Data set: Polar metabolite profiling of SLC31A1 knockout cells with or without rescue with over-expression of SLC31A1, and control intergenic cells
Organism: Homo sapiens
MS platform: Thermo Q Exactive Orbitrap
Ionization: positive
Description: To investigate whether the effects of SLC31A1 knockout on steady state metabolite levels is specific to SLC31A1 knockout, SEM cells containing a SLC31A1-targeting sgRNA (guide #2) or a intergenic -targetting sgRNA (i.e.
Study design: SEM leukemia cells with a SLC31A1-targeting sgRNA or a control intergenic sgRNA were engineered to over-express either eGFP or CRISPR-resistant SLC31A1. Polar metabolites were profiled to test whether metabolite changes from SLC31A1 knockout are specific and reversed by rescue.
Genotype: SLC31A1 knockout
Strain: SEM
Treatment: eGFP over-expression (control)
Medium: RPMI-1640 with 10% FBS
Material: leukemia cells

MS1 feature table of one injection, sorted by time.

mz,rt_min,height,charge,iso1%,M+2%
267.064,7.79,4.9e5,-,-,-
186.076,7.79,1.8e5,-,-,-
161.092,7.82,1.6e6,-,-,-
162.120,7.82,5.1e5,-,-,-
227.114,7.82,1.9e5,-,-,-
117.102,7.82,1.8e5,-,-,-
131.118,7.82,1.7e5,-,-,-
228.048,7.85,3.2e5,-,-,-
162.122,7.85,2.8e5,-,-,-
261.072,7.85,2.4e5,-,-,-
206.066,7.85,1.7e5,-,-,-
112.087,7.87,2.1e6,-,-,-
73.076,7.87,1.4e6,-,-,-
163.098,7.87,4.5e5,-,-,-
179.093,7.87,4.1e5,-,-,-
142.061,7.87,3.2e5,-,-,-
144.138,7.87,2.9e5,-,-,-
232.129,7.87,2.4e5,-,-,-
185.103,7.87,2.3e5,-,-,-
235.129,7.87,2.3e5,-,-,-
155.101,7.87,1.9e5,-,-,-
160.133,7.90,8.5e5,-,-,-
198.043,7.90,4.6e5,-,-,-
233.113,7.90,4.6e5,-,-,-
162.118,7.90,4.1e5,-,-,-
163.110,7.90,3.0e5,-,-,-
162.104,7.90,2.8e5,-,-,-
200.067,7.90,2.3e5,-,-,-
224.059,7.90,2.0e5,-,-,-
144.102,7.93,2.3e6,1,8,8
130.050,7.93,1.6e6,-,-,-
153.113,7.93,1.3e6,-,-,-
236.014,7.93,9.1e5,-,-,-
230.114,7.93,7.3e5,-,-,-
324.029,7.93,6.5e5,-,-,-
177.087,7.93,5.9e5,-,-,-
231.061,7.93,3.3e5,-,-,-
274.103,7.93,3.1e5,-,-,-
234.054,7.93,2.4e5,-,-,-
100.087,7.93,2.0e5,-,-,-
